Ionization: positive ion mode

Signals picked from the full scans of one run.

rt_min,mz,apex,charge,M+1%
17.15,685.216,2.8e1,-,-
17.15,571.483,2.8e1,-,-
17.15,511.505,2.6e1,-,-
17.16,552.543,7.6e1,-,-
17.16,637.636,6.7e1,-,-
17.16,663.650,5.9e1,-,-
17.16,597.616,4.8e1,-,-
17.16,615.556,4.7e1,-,-
17.16,549.514,3.5e1,-,-
17.16,487.353,3.4e1,-,-
17.17,566.560,9.1e1,-,-
17.17,605.574,7.3e1,-,-
17.17,690.678,6.8e1,-,-
17.17,692.695,6.5e1,-,-
17.17,633.599,6.4e1,-,-
17.17,537.514,4.8e1,-,-
17.17,551.531,4.2e1,-,-
17.17,724.694,3.6e1,-,-
17.17,599.522,3.5e1,-,-
17.17,612.639,3.3e1,-,-
17.17,182.190,3.3e1,-,-
17.17,715.674,3.0e1,-,-
17.17,494.470,2.8e1,-,-
17.17,749.727,2.8e1,-,-
17.17,401.938,2.7e1,-,-
17.17,506.471,2.4e1,-,-
17.17,595.593,6.2e1,-,-
17.17,536.516,6.1e1,-,-
17.17,603.558,5.5e1,-,-
17.17,546.507,3.8e1,-,-
17.17,129.987,3.6e1,-,-
17.17,723.677,2.9e1,-,-
17.17,304.972,2.8e1,-,-
17.17,102.090,2.3e1,-,-
17.18,609.604,7.5e1,-,-
17.18,676.663,7.4e1,-,-
17.18,593.575,7.2e1,-,-
17.18,540.545,6.9e1,-,-
17.18,668.641,6.1e1,-,-
17.18,591.556,5.8e1,-,-
